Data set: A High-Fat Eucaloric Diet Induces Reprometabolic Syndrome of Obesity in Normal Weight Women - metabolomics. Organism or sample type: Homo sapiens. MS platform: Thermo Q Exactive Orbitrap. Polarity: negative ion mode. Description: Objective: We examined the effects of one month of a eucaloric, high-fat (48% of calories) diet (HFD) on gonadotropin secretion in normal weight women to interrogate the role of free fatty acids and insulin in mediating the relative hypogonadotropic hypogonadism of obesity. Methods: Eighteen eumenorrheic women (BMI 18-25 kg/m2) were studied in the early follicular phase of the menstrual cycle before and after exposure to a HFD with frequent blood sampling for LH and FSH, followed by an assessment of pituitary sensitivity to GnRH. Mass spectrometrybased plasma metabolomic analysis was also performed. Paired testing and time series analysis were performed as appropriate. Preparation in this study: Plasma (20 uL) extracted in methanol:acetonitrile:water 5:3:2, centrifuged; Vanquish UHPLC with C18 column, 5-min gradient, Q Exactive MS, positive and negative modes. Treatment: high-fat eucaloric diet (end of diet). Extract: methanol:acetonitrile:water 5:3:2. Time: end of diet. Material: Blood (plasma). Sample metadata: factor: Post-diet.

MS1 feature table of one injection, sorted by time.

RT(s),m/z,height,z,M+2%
87,252.938,3.4e4,-,-
87,104.953,2.7e4,-,-
87,208.921,2.5e4,-,-
87,218.950,4.5e5,1,-
87,286.938,2.4e5,-,-
87,258.943,1.6e5,-,-
87,326.930,1.1e5,-,-
87,244.971,9.0e4,-,-
87,102.955,8.4e4,-,-
87,272.959,6.7e4,-,-
87,184.915,5.8e4,-,-
87,338.930,2.7e4,-,-
87,232.966,2.8e5,-,-
87,234.981,2.2e5,-,-
87,300.953,2.0e5,-,-
87,288.954,1.8e5,-,-
87,220.965,1.7e5,-,-
87,354.925,1.5e5,-,-
87,128.979,1.0e5,-,-
87,218.963,8.7e4,-,-
87,340.946,8.5e4,-,-
87,422.913,7.5e4,-,-
87,394.918,7.0e4,-,-
87,356.941,5.7e4,-,-
87,392.902,5.2e4,-,-
87,462.906,4.3e4,-,-
87,266.953,3.2e4,-,-
87,274.886,2.7e4,-,-
87,424.929,2.7e4,-,-
87,406.918,2.5e4,-,-
87,460.890,2.4e4,-,-
87,112.981,2.1e4,-,-
87,398.903,2.0e4,-,-
88,408.934,5.5e4,-,-
88,476.921,4.8e4,-,-
88,490.901,4.3e4,-,-
88,438.944,4.1e4,-,-
88,99.990,2.4e4,-,-
88,474.905,1.9e4,-,-
88,302.969,2.2e5,1,-
88,368.941,2.0e5,-,-
88,436.928,1.1e5,-,-
88,370.957,9.3e4,-,-
88,258.987,7.5e4,-,-
88,504.916,6.0e4,-,-
88,229.019,6.0e4,-,-
88,422.949,4.4e4,-,-
88,544.909,3.3e4,-,-
88,288.901,2.5e4,-,-
88,356.889,2.3e4,-,-
88,612.895,2.1e4,-,-
89,166.993,3.5e5,-,-
89,314.969,1.4e5,-,-
89,450.944,1.2e5,-,-
89,384.972,1.2e5,-,-
89,246.981,1.1e5,-,-
89,518.932,8.9e4,-,-
89,398.952,6.8e4,-,-
89,171.002,5.2e4,-,-
89,452.960,4.9e4,-,-
89,354.962,3.6e4,-,-
89,466.939,3.4e4,-,-
89,548.942,3.3e4,-,-
89,654.908,3.3e4,-,-
89,129.975,2.5e4,-,-
89,384.936,2.4e4,-,-
89,640.926,2.1e4,-,-
89,722.895,1.9e4,-,-
89,248.997,3.3e5,-,-
89,316.985,3.2e5,1,-
89,180.972,2.3e5,-,-
89,248.961,2.1e5,-,-
89,382.957,1.7e5,-,-
89,141.008,8.4e4,-,-
89,480.955,8.2e4,-,-
89,316.948,7.7e4,-,-
89,466.975,5.8e4,-,-
89,586.919,5.4e4,-,-
89,668.923,4.8e4,-,-
89,572.904,4.4e4,-,-
89,198.931,4.0e4,-,-
89,141.008,4.0e4,-,-
89,490.937,3.5e4,-,-
89,504.952,3.2e4,-,-
89,312.959,2.7e4,-,-
89,736.910,2.5e4,-,-
89,558.924,2.5e4,-,-
89,624.896,2.2e4,-,-
89,610.880,1.9e4,-,-
89,626.911,1.8e4,-,-
89,398.988,1.7e5,-,-
89,412.967,1.6e5,-,-
89,396.972,1.6e5,-,-
89,464.960,1.5e5,-,-
89,532.947,1.3e5,-,-
89,480.991,9.2e4,-,-
89,328.985,7.5e4,-,-
89,600.935,7.0e4,-,-
89,562.958,6.2e4,-,-
89,682.938,5.8e4,-,-
89,644.962,5.1e4,-,-
89,572.939,3.6e4,-,-
89,436.965,2.8e4,-,-
89,586.956,2.6e4,-,-
89,199.069,2.5e4,-,-
89,518.967,2.3e4,-,-
89,818.912,2.0e4,-,-
90,141.010,1.8e5,-,-
90,331.000,4.1e5,-,-
90,330.964,2.2e5,1,8
90,413.004,2.0e5,-,-
90,326.975,5.2e4,-,-
90,750.925,5.0e4,-,-
90,832.930,3.1e4,-,-
90,654.942,2.9e4,-,-
90,562.994,2.9e4,-,-
90,630.946,2.6e4,-,-
90,157.051,2.2e4,-,-
90,156.066,2.1e4,-,-
90,561.981,1.9e4,-,-
90,494.970,1.5e5,-,-
90,478.975,1.2e5,-,-
90,410.988,1.1e5,-,-
90,576.973,1.1e5,1,-
90,495.007,9.6e4,-,-
90,614.950,8.8e4,-,-
90,142.995,8.5e4,-,-
90,116.971,5.8e4,-,-
90,73.015,5.2e4,-,-
90,764.942,5.0e4,-,-
90,476.965,3.5e4,-,-
90,408.978,3.5e4,-,-
90,142.025,2.6e4,-,-
90,118.968,2.5e4,-,-
90,124.039,2.3e4,-,-
90,158.006,2.1e4,-,-
90,394.962,2.1e4,-,-
90,191.057,2.0e4,-,-
91,546.963,1.2e5,-,-
91,141.029,5.2e4,-,-
91,668.959,2.2e4,-,-
91,345.016,4.2e5,1,-
91,426.983,3.7e5,1,-
91,122.035,2.1e5,-,-
91,560.978,1.2e5,-,-
91,628.966,1.2e5,-,-
91,642.982,1.1e5,-,-
91,658.978,8.6e4,-,-
91,710.970,8.3e4,1,-
91,509.022,7.7e4,-,-
91,778.958,7.3e4,-,-
91,696.954,6.5e4,-,-
91,754.997,6.4e4,-,-
91,490.981,5.0e4,-,-
91,157.011,4.9e4,-,-
91,860.960,4.2e4,-,-
91,96.019,4.2e4,-,-
91,572.984,4.2e4,-,-
91,846.944,3.1e4,-,-
91,332.004,3.1e4,-,-
91,69.016,2.6e4,-,-
91,104.017,2.2e4,-,-
91,151.012,2.1e4,-,-
91,205.073,2.0e4,-,-
91,140.034,2.0e4,-,-
91,160.051,2.0e4,-,-
91,127.995,2.2e5,-,-
91,590.989,2.2e5,-,-
91,210.007,1.4e5,-,-
91,359.999,1.4e5,1,-
91,492.991,1.1e5,-,-
91,185.017,7.7e4,-,-
91,792.973,7.5e4,-,-
91,340.990,5.6e4,-,-
91,874.975,4.9e4,-,-
91,740.981,3.8e4,-,-
91,209.999,2.8e4,-,-
91,143.991,2.8e4,-,-
91,577.010,2.5e4,-,-
91,80.024,2.5e4,-,-
91,414.007,2.4e4,-,-
91,443.004,2.2e4,-,-
91,727.963,2.0e4,-,-
91,87.027,1.8e4,-,-
92,141.010,3.3e5,-,-
92,724.986,7.9e4,-,-
92,837.000,3.7e4,-,-
92,292.003,3.0e4,-,-
92,224.015,1.9e4,-,-
92,67.224,1.9e4,-,-
92,755.999,1.8e4,-,-
93,508.986,2.8e5,1,-
93,687.008,2.6e5,1,-
93,672.993,1.5e5,1,-
93,851.014,5.2e4,-,-
93,821.004,4.6e4,-,-
93,865.030,4.4e4,-,-
93,621.025,3.4e4,-,-
93,558.968,2.7e4,-,-
93,427.019,1.8e5,-,-
